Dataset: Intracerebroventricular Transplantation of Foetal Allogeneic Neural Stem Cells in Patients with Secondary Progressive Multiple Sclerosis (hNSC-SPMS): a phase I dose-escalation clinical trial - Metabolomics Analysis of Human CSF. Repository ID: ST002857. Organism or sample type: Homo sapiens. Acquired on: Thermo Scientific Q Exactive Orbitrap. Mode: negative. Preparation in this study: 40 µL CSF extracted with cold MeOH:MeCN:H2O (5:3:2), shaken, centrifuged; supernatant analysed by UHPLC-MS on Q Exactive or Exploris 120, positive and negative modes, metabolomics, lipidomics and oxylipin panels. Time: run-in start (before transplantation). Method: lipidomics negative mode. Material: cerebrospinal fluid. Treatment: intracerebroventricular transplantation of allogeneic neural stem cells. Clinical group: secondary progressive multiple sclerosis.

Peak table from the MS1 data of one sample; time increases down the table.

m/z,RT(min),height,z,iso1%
164.082,2.68,5.0e4,-,-
595.156,2.69,1.1e5,-,-
360.973,2.69,6.4e4,-,-
232.924,2.71,1.2e5,-,-
274.972,2.71,1.2e5,-,-
388.062,2.71,6.1e4,-,-
615.130,2.73,1.1e5,-,-
585.099,2.73,9.4e4,-,-
228.160,2.73,8.8e4,-,-
225.378,2.73,8.7e4,-,-
297.582,2.73,8.3e4,-,-
371.048,2.75,1.2e5,-,-
179.905,2.75,9.4e4,-,-
313.657,2.75,8.2e4,-,-
677.127,2.75,7.5e4,-,-
391.019,2.75,6.9e4,-,-
173.024,2.75,4.0e4,-,-
659.027,2.77,9.5e4,-,-
390.313,2.77,9.2e4,-,-
567.088,2.77,7.6e4,-,-
166.036,2.77,6.7e4,-,-
159.975,2.77,4.9e4,-,-
683.092,2.78,1.2e5,-,-
418.961,2.78,7.9e4,-,-
182.081,2.78,5.7e4,-,-
203.029,2.79,4.5e4,-,-
598.080,2.81,1.0e5,-,-
461.840,2.81,9.2e4,-,-
197.129,2.82,3.7e4,-,-
461.398,2.82,1.1e5,-,-
530.138,2.82,7.3e4,-,-
202.987,2.83,8.8e4,-,-
179.056,2.84,9.5e4,-,-
565.164,2.86,1.1e5,-,-
148.076,2.86,8.4e4,-,-
168.040,2.86,5.9e4,-,-
579.180,2.88,1.2e5,-,-
372.047,2.88,1.1e5,-,-
189.112,2.88,4.4e4,-,-
226.987,2.89,1.0e5,-,-
311.295,2.89,9.7e4,-,-
1116.212,2.89,7.3e4,-,-
460.844,2.91,1.0e5,-,-
143.045,2.91,6.3e4,-,-
998.258,2.92,1.2e5,-,-
146.965,2.92,1.0e5,-,-
313.657,2.92,9.8e4,-,-
297.582,2.92,9.6e4,-,-
164.818,2.92,9.4e4,-,-
165.261,2.92,9.1e4,-,-
148.818,2.92,7.9e4,-,-
149.198,2.92,7.0e4,-,-
343.053,2.92,6.1e4,-,-
210.066,2.92,6.1e4,-,-
168.102,2.92,3.7e4,-,-
530.136,2.93,8.8e4,-,-
673.151,2.93,6.2e4,-,-
432.033,2.94,8.7e4,-,-
299.081,2.94,8.2e4,-,-
999.258,2.95,1.1e5,-,-
822.167,2.95,6.3e4,-,-
613.076,2.96,6.2e4,-,-
351.252,2.97,4.7e4,-,-
657.068,2.97,4.4e4,-,-
661.024,2.97,3.9e4,-,-
201.936,2.97,3.5e4,-,-
197.129,2.97,2.8e4,-,-
533.155,2.98,7.3e4,-,-
425.277,2.98,6.3e4,-,-
164.082,2.98,4.5e4,-,-
339.327,2.98,4.4e4,-,-
180.102,2.98,3.5e4,-,-
688.114,2.98,3.3e4,-,-
221.129,2.98,3.2e4,-,-
223.145,2.98,5.7e4,-,-
178.098,2.98,4.9e4,-,-
641.107,2.99,1.1e5,1,64
571.112,2.99,8.7e4,1,49
376.043,2.99,4.5e4,-,-
598.079,2.99,3.5e4,-,-
631.079,2.99,3.3e4,-,-
582.140,3.00,1.2e5,1,35
254.075,3.00,4.5e4,-,-
467.286,3.00,4.4e4,-,-
255.072,3.00,3.3e4,-,-
710.165,3.01,7.2e4,-,-
699.148,3.01,5.5e4,-,-
189.112,3.01,4.5e4,-,-
207.113,3.01,4.1e4,-,-
225.124,3.01,3.2e4,-,-
151.050,3.01,2.9e4,-,-
822.117,3.02,1.1e5,-,-
305.964,3.02,1.0e5,-,-
274.972,3.02,9.8e4,-,-
771.116,3.02,8.8e4,1,70
389.058,3.02,7.5e4,-,-
479.072,3.02,7.0e4,-,-
1149.274,3.02,6.1e4,-,-
693.123,3.02,6.0e4,-,-
567.088,3.02,5.6e4,-,-
163.061,3.02,5.3e4,-,-
269.151,3.02,5.3e4,-,-
1147.275,3.02,5.3e4,1,89
703.144,3.02,5.1e4,-,-
563.131,3.02,4.3e4,-,-
283.086,3.02,3.9e4,-,-
184.097,3.02,3.5e4,-,-
541.091,3.02,3.2e4,-,-
897.154,3.02,3.1e4,-,-
433.067,3.02,2.9e4,-,-
657.141,3.04,1.2e5,-,-
658.141,3.04,1.0e5,1,62
389.095,3.04,8.9e4,-,-
165.261,3.04,8.8e4,-,-
397.332,3.04,8.7e4,-,-
222.678,3.04,7.9e4,-,-
164.817,3.04,7.0e4,-,-
232.924,3.04,6.9e4,-,-
168.036,3.04,6.0e4,-,-
725.126,3.04,6.0e4,1,73
149.198,3.04,4.7e4,-,-
317.019,3.04,4.2e4,-,-
682.149,3.04,3.3e4,-,-
139.087,3.04,3.1e4,-,-
211.064,3.04,3.0e4,-,-
193.035,3.04,2.8e4,-,-
236.140,3.04,2.5e4,-,-
239.140,3.04,2.3e4,-,-
286.166,3.05,4.9e4,-,-
212.129,3.05,4.6e4,-,-
698.166,3.05,4.5e4,-,-
1207.251,3.05,4.1e4,1,90
152.005,3.05,3.8e4,-,-
321.050,3.05,3.3e4,-,-
1357.275,3.05,2.9e4,-,-
211.145,3.05,2.6e4,-,-
805.106,3.05,1.1e5,1,48
539.093,3.05,9.9e4,1,36
756.135,3.05,7.1e4,1,56
831.083,3.05,6.8e4,1,83
1345.207,3.05,6.8e4,-,-
1347.204,3.05,4.7e4,-,-
190.098,3.05,3.2e4,-,-
205.108,3.05,2.5e4,-,-
953.123,3.05,2.3e4,-,-
284.162,3.05,1.9e4,-,-
823.116,3.06,8.6e4,1,57
755.132,3.06,8.4e4,-,-
449.080,3.06,7.0e4,-,-
687.115,3.06,7.0e4,-,-
717.104,3.06,6.1e4,1,71
1343.206,3.06,6.1e4,-,-
508.049,3.06,4.8e4,-,-
353.343,3.06,2.6e4,-,-
219.114,3.06,1.8e4,-,-
297.280,3.07,5.0e4,-,-
753.102,3.07,3.5e4,-,-
565.017,3.07,2.5e4,-,-
653.144,3.07,2.0e4,-,-
167.090,3.09,2.4e4,-,-
600.097,3.10,3.1e4,-,-
705.097,3.10,2.3e4,-,-
175.097,3.10,2.1e4,-,-
224.129,3.10,2.1e4,-,-
170.081,3.11,2.5e4,-,-
223.108,3.11,1.6e4,-,-
154.050,3.11,1.2e4,-,-
715.126,3.11,4.4e4,-,-
411.348,3.11,4.3e4,-,-
716.127,3.11,3.4e4,-,-
193.098,3.11,3.0e4,-,-
255.135,3.11,2.6e4,-,-
262.156,3.11,2.3e4,-,-
205.098,3.11,1.7e4,-,-
204.114,3.11,1.6e4,-,-
749.147,3.12,5.1e4,1,70
685.149,3.12,2.2e4,-,-
510.120,3.12,1.7e4,-,-
721.128,3.13,6.1e4,1,69
327.094,3.13,3.5e4,-,-
387.061,3.13,3.2e4,-,-
667.142,3.13,1.0e5,1,59
168.036,3.13,1.3e4,-,-
625.149,3.14,6.0e4,1,60
463.060,3.14,3.3e4,-,-
688.146,3.14,2.5e4,-,-
727.109,3.14,2.0e4,-,-
953.123,3.14,1.7e4,-,-
833.190,3.14,1.6e4,-,-
432.124,3.14,1.4e4,-,-
257.151,3.14,1.3e4,-,-
579.070,3.15,7.7e4,-,-
669.175,3.15,3.3e4,1,54
661.126,3.15,2.9e4,-,-
954.123,3.15,1.8e4,1,66
915.600,3.15,1.8e4,-,-
223.120,3.15,1.5e4,-,-
171.019,3.15,1.5e4,-,-
125.071,3.15,1.3e4,-,-
209.093,3.15,1.3e4,-,-
